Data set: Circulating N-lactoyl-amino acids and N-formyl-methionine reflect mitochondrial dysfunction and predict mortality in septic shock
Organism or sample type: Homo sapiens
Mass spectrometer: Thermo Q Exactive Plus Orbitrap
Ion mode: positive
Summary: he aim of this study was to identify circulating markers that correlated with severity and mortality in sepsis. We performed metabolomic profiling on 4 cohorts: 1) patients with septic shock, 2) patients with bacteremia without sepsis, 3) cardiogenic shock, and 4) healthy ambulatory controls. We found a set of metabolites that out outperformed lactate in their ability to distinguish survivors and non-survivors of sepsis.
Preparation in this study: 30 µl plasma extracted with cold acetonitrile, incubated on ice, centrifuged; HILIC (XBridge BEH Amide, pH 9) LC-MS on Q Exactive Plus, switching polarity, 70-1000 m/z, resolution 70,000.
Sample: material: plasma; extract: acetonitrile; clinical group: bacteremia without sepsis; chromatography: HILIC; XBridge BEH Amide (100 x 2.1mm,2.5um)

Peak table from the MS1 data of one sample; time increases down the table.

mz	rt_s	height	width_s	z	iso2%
118.100	290	1.8e5	8	-	-
201.984	290	1.7e5	8	-	-
459.197	290	1.7e5	5	-	-
90.091	290	1.5e5	19	-	-
373.160	290	1.4e5	9	-	-
477.153	290	8.3e4	5	-	-
191.103	290	7.5e4	8	-	-
185.056	290	6.2e4	9	-	-
245.149	290	5.3e4	13	-	-
142.061	290	5.0e4	14	-	-
381.187	290	4.5e4	5	-	-
507.144	290	3.5e4	6	-	-
175.071	291	6.4e5	7	-	-
515.198	291	4.1e5	5	1	-
136.043	291	2.0e5	7	-	-
159.113	291	2.0e5	9	-	-
135.080	291	6.7e4	15	-	-
251.094	291	5.2e4	6	-	-
133.097	291	3.9e4	11	-	-
408.179	291	3.6e4	9	-	-
145.061	291	3.5e4	8	-	-
497.081	293	6.9e5	6	1	-
74.024	293	5.5e5	7	-	-
453.117	293	4.7e5	6	-	-
157.097	293	2.8e5	6	-	-
115.061	293	2.4e5	9	-	-
98.035	293	2.3e5	11	-	-
644.076	293	1.3e5	4	-	-
217.118	293	1.3e5	6	-	-
286.092	293	1.1e5	8	-	-
96.081	293	1.0e5	8	-	-
372.140	293	9.9e4	6	-	-
444.310	293	9.8e4	8	-	-
161.094	293	9.3e4	8	-	-
172.097	293	9.0e4	11	-	-
189.100	293	6.3e4	6	-	-
146.060	293	5.8e4	15	-	-
155.081	293	5.8e4	11	-	-
260.160	293	4.6e4	8	-	-
224.095	293	4.0e4	7	-	-
168.096	293	3.9e4	12	-	-
243.101	294	7.9e5	6	-	-
130.050	294	3.4e5	7	-	-
158.081	294	3.4e5	6	-	-
162.050	294	2.2e5	9	-	-
228.098	294	1.8e5	5	-	-
725.127	294	1.7e5	5	-	-
315.127	294	1.5e5	6	-	-
245.074	294	1.4e5	6	-	-
622.096	294	1.4e5	6	-	-
140.071	294	1.1e5	8	-	-
127.021	294	1.0e5	6	-	-
747.110	294	9.4e4	5	-	-
176.092	294	7.9e4	6	-	-
337.142	294	6.2e4	9	-	-
786.598	294	5.9e4	11	-	-
225.207	294	4.1e4	11	-	-
103.087	294	4.1e4	7	-	-
300.175	295	7.3e5	6	-	-
398.033	295	6.0e5	6	-	-
104.082	295	5.6e5	6	-	-
523.047	295	4.2e5	5	-	-
188.128	295	3.8e5	6	-	-
125.071	295	3.8e5	5	-	-
420.015	295	3.4e5	5	-	-
108.011	295	2.5e5	6	-	-
273.018	295	2.3e5	5	-	-
251.036	295	2.3e5	5	-	-
169.061	295	2.1e5	18	-	-
167.048	295	1.8e5	7	-	-
218.092	295	1.7e5	6	-	-
85.028	295	1.6e5	7	-	-
545.029	295	1.6e5	5	-	-
196.072	295	1.6e5	5	-	-
120.102	295	1.4e5	6	-	-
99.066	295	1.4e5	6	-	-
150.000	295	1.1e5	5	-	-
172.072	295	1.1e5	12	-	-
163.978	295	9.2e4	5	-	-
817.039	295	9.0e4	5	-	-
134.081	295	8.9e4	6	-	-
115.069	295	7.9e4	18	-	-
321.153	295	7.5e4	7	-	-
299.171	295	5.9e4	5	-	-
328.067	295	5.8e4	5	-	-
276.144	295	5.4e4	5	-	-
198.021	295	5.0e4	6	-	-
130.159	295	4.9e4	15	-	-
174.112	296	4.5e5	12	-	-
332.110	296	3.7e5	6	1	-
325.053	296	2.5e5	6	-	-
184.090	296	2.3e5	6	-	-
255.095	296	2.1e5	5	-	-
381.105	296	2.1e5	5	-	-
316.982	296	1.9e5	7	-	-
303.071	296	1.8e5	7	-	-
215.103	296	1.7e5	5	-	-
279.084	296	1.6e5	7	-	-
441.996	296	1.6e5	5	-	-
350.049	296	1.5e5	7	-	-
295.000	296	1.4e5	6	-	-
475.063	296	1.3e5	6	-	-
463.979	296	1.1e5	5	-	-
338.131	296	9.7e4	5	-	-
132.065	296	7.6e4	7	-	-
198.073	296	7.3e4	7	-	-
254.161	296	7.2e4	6	-	-
171.982	296	6.9e4	7	-	-
244.111	297	5.0e5	8	-	-
141.065	297	3.5e5	5	-	-
185.960	297	2.1e5	7	-	-
143.118	297	1.2e5	9	-	-
95.024	297	6.8e4	14	-	-
200.122	297	5.0e4	5	-	-
205.121	298	4.0e5	7	-	-
206.136	298	3.4e5	7	-	-
104.992	298	2.2e5	9	-	-
586.358	298	1.5e5	6	-	-
201.073	298	7.7e4	6	-	-
105.068	298	4.6e4	5	-	-
184.058	300	9.1e5	6	-	-
146.081	300	8.8e5	7	-	-
196.023	300	5.2e5	9	-	-
208.140	300	2.1e5	6	-	-
432.270	300	2.0e5	5	-	-
262.069	300	1.9e5	5	-	-
126.091	300	1.2e5	15	-	-
147.121	300	8.0e4	6	-	-
214.090	300	4.4e4	11	-	-
160.034	301	8.8e5	4	-	-
252.115	301	5.9e5	6	-	-
95.060	301	4.9e5	8	-	-
230.152	301	4.0e5	6	-	-
167.031	301	3.5e5	4	-	-
197.090	301	2.1e5	5	-	-
136.048	301	1.7e5	4	-	-
430.161	301	1.6e5	9	-	-
188.176	301	1.3e5	23	-	-
268.090	301	1.2e5	6	-	-
232.191	301	1.2e5	6	-	-
221.076	301	1.2e5	9	-	-
196.094	301	1.0e5	5	-	-
249.073	301	7.5e4	5	-	-
210.085	301	7.1e4	8	-	-
220.004	301	6.2e4	5	-	-
199.001	301	4.9e4	50	-	-
204.030	302	9.2e5	6	-	-
228.086	302	8.8e5	7	-	-
251.136	302	8.2e5	6	-	-
195.074	302	7.8e5	5	-	-
408.073	302	4.7e5	6	-	-
160.037	302	4.1e5	6	-	-
228.010	302	2.3e5	8	-	-
166.084	302	2.2e5	5	-	-
307.065	302	1.8e5	5	-	-
231.134	302	1.3e5	5	-	-
153.064	302	1.2e5	12	-	-
411.049	302	1.1e5	7	-	-
196.069	302	1.1e5	5	-	-
286.119	302	1.0e5	5	-	-
413.083	302	9.6e4	8	-	-
433.236	302	8.7e4	6	-	-
254.111	302	7.1e4	7	-	-
419.104	302	6.9e4	6	-	-
332.140	302	6.8e4	35	-	-
386.124	302	5.8e4	9	-	-
224.113	303	8.2e5	8	1	-
134.092	303	8.2e5	6	-	-
211.069	303	6.1e5	6	-	-
131.081	303	5.5e5	7	-	-
175.108	303	5.2e5	8	-	-
443.166	303	5.2e5	8	1	-
158.092	303	4.3e5	6	-	-
200.035	303	3.2e5	6	-	-
359.124	303	3.1e5	9	-	-
157.097	303	3.0e5	12	-	-
227.064	303	2.3e5	6	-	-
541.083	303	2.2e5	7	-	-
136.037	303	1.9e5	5	-	-
230.133	303	1.8e5	12	-	-
292.150	303	1.6e5	5	-	-
142.086	303	1.4e5	14	-	-
359.135	303	1.3e5	8	-	-
189.087	303	1.3e5	6	-	-
71.073	303	1.2e5	5	-	-
780.549	303	1.0e5	9	-	-
100.039	303	9.2e4	27	-	-
175.119	303	8.9e4	11	-	-
591.313	303	8.6e4	12	-	-
71.062	303	7.2e4	8	-	-
413.096	303	7.0e4	15	-	-
76.039	303	5.5e4	19	-	-
389.136	304	9.2e5	8	1	-
174.033	304	5.4e5	7	-	-
211.077	304	5.0e5	12	-	-
288.084	304	3.7e5	6	-	-
225.047	304	3.7e5	14	-	-
102.055	304	3.3e5	13	-	-
219.047	304	3.1e5	7	-	-
478.089	304	2.6e5	7	-	-
